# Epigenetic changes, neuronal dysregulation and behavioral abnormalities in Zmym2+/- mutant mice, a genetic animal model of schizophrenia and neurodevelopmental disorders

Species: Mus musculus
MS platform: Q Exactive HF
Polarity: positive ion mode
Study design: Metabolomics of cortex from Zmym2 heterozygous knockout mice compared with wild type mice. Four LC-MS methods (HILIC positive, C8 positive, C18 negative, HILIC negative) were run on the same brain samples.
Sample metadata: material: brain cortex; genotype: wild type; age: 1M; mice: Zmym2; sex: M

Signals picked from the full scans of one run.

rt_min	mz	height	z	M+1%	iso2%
9.44	100.076	2.1e6	-	-	-
9.44	124.087	1.3e6	1	9	-
9.44	84.960	9.6e5	-	-	-
9.44	189.135	5.2e5	1	8	-
9.44	104.071	5.0e5	-	-	-
9.44	118.065	2.7e5	-	-	-
9.45	198.185	1.7e6	-	-	-
9.45	104.071	5.3e5	-	-	-
9.46	114.067	6.8e5	-	-	-
9.46	134.045	3.2e5	-	-	-
9.46	164.008	2.5e5	-	-	-
9.46	84.044	2.6e5	-	-	-
9.46	144.102	3.5e6	1	7	1
9.46	100.076	2.1e6	-	-	-
9.46	112.087	6.9e5	-	-	-
9.46	147.077	4.3e5	-	-	-
9.46	130.050	2.8e5	-	-	-
9.47	74.097	1.6e6	-	-	-
9.47	86.060	2.4e5	-	-	-
9.48	112.087	6.2e5	1	7	-
9.49	247.167	3.0e6	-	-	-
9.49	114.067	6.8e5	-	-	-
9.49	116.071	3.5e5	-	-	-
9.49	367.143	3.3e5	1	18	4
9.50	100.076	2.0e6	-	-	-
9.50	158.027	4.4e5	-	-	-
9.50	104.107	1.3e6	-	-	-
9.50	74.097	1.4e6	-	-	-
9.52	156.077	1.0e6	-	-	-
9.52	100.076	1.9e6	-	-	-
9.53	125.987	3.4e6	-	-	-
9.55	142.027	3.3e6	-	-	-
9.55	247.167	2.6e6	-	-	-
9.55	158.118	2.3e6	1	9	-
9.55	156.077	1.1e6	-	-	-
9.55	148.061	5.3e5	-	-	-
9.55	599.380	3.7e5	-	-	-
9.55	74.097	1.4e6	-	-	-
9.55	114.067	5.7e5	-	-	-
9.55	130.087	2.9e5	-	-	-
9.56	147.113	1.9e6	-	-	-
9.56	118.087	2.0e6	-	-	-
9.56	124.087	1.3e6	-	-	-
9.57	144.982	3.1e5	-	-	-
9.57	130.086	1.8e6	1	8	-
9.58	100.076	1.9e6	-	-	-
9.58	72.081	8.4e5	-	-	-
9.58	114.066	5.0e5	-	-	-
9.59	156.077	1.7e6	1	7	-
9.59	124.087	1.2e6	-	-	-
9.59	133.080	2.8e5	-	-	-
9.59	116.071	2.6e5	-	-	-
9.59	133.097	2.5e5	-	-	-
9.60	143.997	3.0e5	-	-	-
9.60	129.103	2.9e5	-	-	-
9.60	123.056	2.4e5	-	-	-
9.60	104.107	9.3e5	-	-	-
9.61	189.135	2.3e6	1	8	-
9.61	167.013	1.9e6	-	-	-
9.61	89.107	1.3e6	-	-	-
9.61	72.081	2.5e6	-	-	-
9.62	84.960	5.6e5	-	-	-
9.62	144.982	3.2e5	-	-	-
9.62	74.097	1.3e6	-	-	-
9.62	84.081	1.1e6	1	5	-
9.63	129.103	3.5e5	1	8	-
9.63	84.960	6.6e5	-	-	-
9.63	125.071	2.8e5	-	-	-
9.64	125.987	3.2e6	-	-	-
9.64	167.013	1.9e6	-	-	-
9.64	114.067	6.3e5	-	-	-
9.64	134.045	2.8e5	1	6	11
9.64	72.081	2.9e6	1	5	-
9.64	89.107	1.8e6	-	-	-
9.64	118.087	1.8e6	-	-	-
9.64	104.071	4.0e5	-	-	-
9.65	124.087	1.2e6	-	-	-
9.65	203.150	2.8e5	1	11	-
9.66	170.033	2.9e5	-	-	-
9.67	125.987	2.8e6	-	-	-
9.67	176.122	6.6e5	-	-	-
9.68	84.960	6.6e5	-	-	-
9.68	148.061	4.5e5	-	-	-
9.69	125.987	2.9e6	-	-	-
9.71	118.065	2.4e5	-	-	-
9.71	147.113	3.5e6	-	-	-
9.71	132.077	2.6e6	-	-	-
9.71	100.076	1.9e6	-	-	-
9.72	118.087	1.5e6	-	-	-
9.72	162.113	1.0e6	-	-	-
9.74	125.987	2.6e6	-	-	-
9.74	167.013	1.8e6	-	-	-
9.74	74.097	1.3e6	-	-	-
9.74	124.087	1.2e6	-	-	-
9.74	247.167	2.2e6	-	-	-
9.74	142.027	1.6e6	-	-	-
9.74	148.061	4.7e5	-	-	-
9.74	621.393	4.0e5	2	60	-
9.75	167.013	1.6e6	-	-	-
9.75	191.139	6.8e5	1	9	-
9.75	189.135	2.4e5	-	-	-
9.75	74.097	1.2e6	-	-	-
9.77	229.155	1.6e6	1	12	1
9.77	167.013	1.6e6	-	-	-
9.79	74.097	1.3e6	-	-	-
9.79	104.071	3.8e5	-	-	-
9.79	118.087	1.4e6	-	-	-
9.79	124.087	1.1e6	-	-	-
9.79	158.027	4.2e5	-	-	-
9.80	100.076	2.0e6	-	-	-
9.80	142.027	1.3e6	-	-	-
9.81	100.076	1.9e6	-	-	-
9.81	132.077	1.9e6	-	-	-
9.81	142.027	1.2e6	-	-	-
9.81	104.071	3.7e5	-	-	-
9.82	161.129	4.3e5	-	-	-
9.83	143.997	3.0e5	-	-	-
9.83	161.129	7.3e5	-	-	-
9.84	132.077	2.0e6	-	-	-
9.84	100.076	1.9e6	-	-	-
9.84	144.102	4.7e5	1	8	-
9.84	125.987	2.4e6	-	-	-
9.84	162.113	6.6e5	-	-	-
9.84	114.067	4.9e5	-	-	-
9.84	126.103	3.7e5	-	-	-
9.84	118.065	2.5e5	-	-	-
9.85	146.165	3.6e5	-	-	-
9.85	130.086	2.4e5	-	-	-
9.86	144.982	2.9e5	-	-	-
9.86	125.987	2.3e6	-	-	-
9.86	124.087	1.1e6	-	-	-
9.87	100.076	2.0e6	-	-	-
9.87	147.113	7.4e5	-	-	-
9.87	148.061	4.3e5	-	-	-
9.87	132.077	1.8e6	-	-	-
9.87	126.103	1.3e6	-	-	-
9.88	126.103	2.2e6	-	-	-
9.89	132.077	1.7e6	-	-	-
9.89	72.081	3.0e5	-	-	-
9.89	125.071	2.4e5	-	-	-
9.90	125.987	2.3e6	-	-	-
9.90	148.061	4.3e5	-	-	-
9.91	126.103	2.3e6	-	-	-
9.91	175.119	2.0e6	-	-	-
9.91	158.027	4.3e5	-	-	-
9.92	130.086	2.6e5	-	-	-
9.92	125.987	2.2e6	-	-	-
9.93	161.129	1.7e6	1	8	-
9.93	74.097	1.2e6	-	-	-
9.93	147.113	5.9e5	-	-	-
9.95	104.071	3.4e5	-	-	-
9.95	434.949	4.0e5	3	54	-
9.95	130.086	2.4e5	-	-	-
9.96	118.086	1.3e6	-	-	-
9.96	74.096	1.3e6	-	-	-
9.96	643.406	3.4e5	2	62	-
9.97	124.087	1.1e6	-	-	-
9.98	132.077	1.8e6	-	-	-
9.98	74.097	1.3e6	-	-	-
9.98	118.087	1.3e6	-	-	-
9.98	104.107	5.3e5	-	-	-
9.98	130.086	2.4e5	-	-	-
9.98	122.072	3.2e5	-	-	-
9.99	247.167	2.0e6	-	-	-
9.99	175.119	2.0e6	-	-	-
9.99	196.170	9.1e5	-	-	-
9.99	104.071	4.0e5	-	-	-
9.99	174.160	2.4e5	-	-	-
10.00	162.113	4.2e5	-	-	-
10.01	125.987	2.1e6	-	-	-
10.01	162.113	4.2e5	-	-	-
10.02	227.114	3.3e6	1	9	1
10.02	122.072	7.1e5	1	7	-
10.02	147.113	5.3e5	-	-	-
10.02	249.096	2.8e5	1	11	-
10.02	189.171	2.6e5	-	-	-
10.02	204.154	3.4e5	1	7	-
10.02	144.048	2.6e5	1	6	-
10.03	132.077	1.9e6	-	-	-
10.03	147.113	4.2e5	-	-	-
10.04	74.097	1.2e6	-	-	-
10.04	132.077	1.7e6	-	-	-
10.04	175.119	1.7e6	-	-	-
10.04	118.087	1.1e6	-	-	-
10.04	122.072	6.7e5	-	-	-
10.04	148.061	3.9e5	-	-	-
10.04	104.071	3.7e5	-	-	-
10.05	100.076	2.0e6	-	-	-
10.05	147.113	4.6e5	-	-	-
10.05	146.165	3.7e5	-	-	-
10.06	125.987	2.0e6	-	-	-
10.06	241.130	2.6e6	-	-	-
10.06	156.077	2.0e6	-	-	-
10.07	100.076	2.0e6	-	-	-
10.07	125.071	2.5e5	-	-	-
10.08	247.167	1.9e6	-	-	-
10.08	104.071	3.9e5	-	-	-
10.08	157.080	2.6e5	-	-	-
10.09	158.027	4.2e5	-	-	-
10.09	216.086	4.2e5	-	-	-
10.09	118.065	2.4e5	-	-	-
10.10	132.077	2.1e6	-	-	-
10.10	125.987	1.9e6	-	-	-
10.11	114.066	5.6e5	-	-	-
10.11	170.093	6.5e5	-	-	-
10.11	110.071	4.5e5	1	8	-
10.11	104.071	3.7e5	-	-	-
10.11	223.119	2.9e5	-	-	-
10.11	263.111	2.8e5	-	-	-
10.11	279.085	2.6e5	1	15	-
10.12	188.176	2.2e6	1	10	-
10.12	167.013	1.2e6	-	-	-
10.12	118.087	1.1e6	-	-	-
10.12	74.096	1.2e6	-	-	-
10.12	104.071	4.1e5	-	-	-
10.12	125.071	2.5e5	-	-	-
10.14	125.987	1.8e6	-	-	-
10.14	118.087	1.1e6	-	-	-
10.14	147.113	3.2e5	-	-	-
10.15	167.013	1.1e6	-	-	-
10.15	449.624	5.8e5	3	71	-
10.15	114.066	4.8e5	-	-	-
10.15	146.165	3.7e5	-	-	-
10.15	665.419	2.8e5	2	71	-
10.15	104.107	3.7e5	-	-	-
10.15	147.077	2.5e5	-	-	-
10.16	158.027	3.8e5	-	-	-
10.18	142.027	5.9e5	-	-	-
10.18	147.113	2.8e5	-	-	-
10.19	241.155	2.3e6	-	-	-
10.20	161.129	1.4e6	-	-	-
10.20	124.087	9.7e5	-	-	-
10.20	203.150	2.6e5	-	-	-
10.20	100.076	2.0e6	-	-	-
10.20	144.982	2.4e5	-	-	-
10.21	241.155	2.6e6	-	-	-
10.21	84.960	4.4e5	-	-	-
10.21	104.071	3.4e5	-	-	-
10.21	247.167	1.8e6	-	-	-
10.21	132.077	1.4e6	-	-	-
10.21	118.087	1.1e6	-	-	-
10.21	144.102	4.9e5	-	-	-
10.23	100.076	1.8e6	-	-	-
10.23	124.087	9.6e5	-	-	-
10.23	144.102	8.8e5	-	-	-
10.23	162.113	2.8e5	-	-	-
10.24	114.067	5.4e5	-	-	-
10.24	146.165	4.5e5	-	-	-
10.24	242.158	3.6e5	-	-	-
10.25	100.076	1.9e6	-	-	-
10.25	74.097	1.2e6	-	-	-
10.25	124.087	9.5e5	-	-	-
10.25	72.081	2.7e5	-	-	-
10.25	162.113	2.4e5	-	-	-
10.26	144.102	1.3e6	1	7	-
10.26	125.987	1.9e6	-	-	-
10.27	148.061	3.4e5	-	-	-
10.27	118.065	2.4e5	-	-	-
10.27	162.113	2.4e5	-	-	-
10.28	72.081	2.6e5	1	5	-
10.29	132.077	9.9e5	-	-	-
10.29	144.102	1.2e6	-	-	-
10.30	241.155	2.4e6	-	-	-
10.30	100.076	2.0e6	-	-	-
10.30	125.987	1.7e6	-	-	-
10.30	118.087	1.1e6	-	-	-
10.30	148.061	3.4e5	-	-	-
10.31	247.167	1.7e6	-	-	-
10.31	124.087	1.0e6	-	-	-
10.31	74.097	1.2e6	-	-	-
10.31	167.013	1.1e6	-	-	-
10.31	132.077	1.0e6	-	-	-
10.31	196.170	9.2e5	-	-	-
10.32	144.982	2.5e5	1	7	-
10.32	125.071	2.4e5	-	-	-
10.33	247.167	1.7e6	-	-	-
10.33	146.165	5.0e5	-	-	-
10.33	162.113	2.4e5	-	-	-
10.33	241.155	2.4e6	-	-	-
10.33	74.097	1.1e6	-	-	-
10.33	124.087	1.0e6	-	-	-
10.35	464.300	6.7e5	3	67	-
10.35	357.213	2.5e5	1	18	-
10.35	687.432	2.5e5	2	69	-
10.38	124.087	9.7e5	-	-	-
10.38	104.071	3.7e5	-	-	-
10.39	118.065	2.5e5	-	-	-
10.39	100.076	2.0e6	-	-	-
10.40	198.185	1.6e6	-	-	-
10.42	231.170	2.6e6	1	12	-
10.42	104.071	3.2e5	-	-	-
10.42	167.013	9.2e5	-	-	-
10.43	125.987	1.6e6	-	-	-
10.44	231.170	2.3e6	-	-	-
10.44	100.076	2.0e6	-	-	-
10.44	161.129	1.8e6	-	-	-
10.44	247.167	1.6e6	-	-	-
10.44	399.144	1.0e6	1	16	2
10.44	167.013	1.0e6	-	-	-
10.44	124.087	9.6e5	-	-	-
10.44	142.027	4.5e5	-	-	-
10.44	158.027	4.2e5	-	-	-
10.45	146.165	5.8e5	-	-	-
10.45	241.155	2.3e6	-	-	-
10.45	74.097	1.1e6	-	-	-
10.46	247.167	1.6e6	-	-	-
10.46	161.129	1.6e6	-	-	-
10.46	167.013	9.5e5	-	-	-
10.47	100.076	2.0e6	-	-	-
10.47	132.077	9.5e5	-	-	-
10.47	124.087	9.3e5	-	-	-
10.47	118.087	1.1e6	-	-	-
10.47	216.086	4.2e5	-	-	-
10.47	148.061	3.1e5	-	-	-
10.47	142.027	4.1e5	-	-	-
10.48	104.071	3.1e5	-	-	-
10.49	158.027	4.3e5	-	-	-
10.49	118.065	2.4e5	-	-	-
10.49	144.982	2.4e5	-	-	-
10.50	146.165	5.8e5	-	-	-
10.50	114.067	4.8e5	-	-	-
10.50	175.144	5.1e5	-	-	-
10.52	241.155	2.1e6	-	-	-
10.52	158.027	4.3e5	-	-	-
10.52	104.071	3.2e5	-	-	-
10.52	118.065	2.4e5	-	-	-
10.52	175.144	9.4e5	-	-	-
10.52	132.077	9.1e5	-	-	-
10.52	148.061	3.1e5	-	-	-
10.54	114.067	4.2e5	-	-	-
10.54	100.076	2.0e6	-	-	-
10.54	252.144	3.0e5	-	-	-
10.56	175.144	1.2e6	1	8	-
10.56	247.167	1.6e6	-	-	-
10.56	132.077	8.4e5	-	-	-
10.56	146.165	7.1e5	-	-	-
10.56	114.066	4.8e5	-	-	-
10.56	158.027	4.4e5	-	-	-
10.57	478.975	7.6e5	3	68	-
10.57	124.087	8.8e5	-	-	-
10.57	229.155	7.6e5	1	12	-
10.57	118.065	2.4e5	-	-	-
10.59	175.144	8.0e5	-	-	-
10.59	241.155	1.9e6	-	-	-
10.59	124.087	8.6e5	-	-	-
10.59	229.155	7.5e5	-	-	-
10.59	167.013	9.1e5	-	-	-
10.59	158.027	4.5e5	-	-	-
10.59	144.982	2.4e5	-	-	-
10.60	125.987	1.5e6	-	-	-
10.61	369.213	3.5e5	1	19	-
10.61	132.077	8.4e5	-	-	-
10.61	198.124	3.9e5	1	11	-
10.61	142.027	3.8e5	-	-	-
10.62	74.097	1.1e6	-	-	-
10.62	114.067	5.6e5	-	-	-
10.62	241.155	2.0e6	-	-	-
10.62	125.987	1.5e6	-	-	-
10.62	118.087	1.1e6	-	-	-
10.62	124.087	9.0e5	-	-	-
10.63	74.097	1.1e6	-	-	-
10.63	167.013	8.7e5	-	-	-
10.63	118.065	2.5e5	-	-	-
10.65	148.061	3.1e5	-	-	-
10.67	125.987	1.5e6	-	-	-
10.67	114.067	5.4e5	-	-	-
10.67	158.027	4.7e5	-	-	-
10.67	113.108	3.5e5	-	-	-
10.68	132.077	1.3e6	-	-	-
10.68	161.129	1.2e6	-	-	-
10.68	104.107	1.1e6	-	-	-
10.68	198.185	1.6e6	-	-	-
10.68	196.170	9.9e5	-	-	-
10.68	141.001	2.4e5	-	-	-
10.69	118.087	1.1e6	-	-	-
10.69	104.071	3.7e5	-	-	-
10.69	132.077	1.4e6	-	-	-
10.69	231.116	5.8e5	-	-	-
10.69	216.086	4.9e5	-	-	-
10.70	104.107	1.6e6	-	-	-
10.70	146.165	1.1e6	-	-	-
10.71	100.076	2.1e6	-	-	-
10.71	147.077	2.6e5	1	11	-
10.71	118.087	1.1e6	-	-	-
10.71	148.061	3.4e5	-	-	-
10.71	161.129	8.3e5	-	-	-
10.71	118.065	2.6e5	-	-	-
10.72	537.195	3.3e6	1	16	3
10.72	104.107	1.9e6	-	-	-
10.72	515.213	1.0e6	1	19	4
10.72	553.169	3.5e5	1	19	-
10.72	297.069	3.0e5	1	16	-
10.72	298.064	2.4e5	-	-	-
10.73	158.027	5.0e5	-	-	-
10.73	259.107	3.1e5	-	-	-
10.73	141.000	2.4e5	-	-	-
10.74	296.066	3.6e6	-	-	-
10.74	146.165	1.3e6	-	-	-
10.74	124.087	9.0e5	-	-	-
10.74	114.066	5.5e5	-	-	-
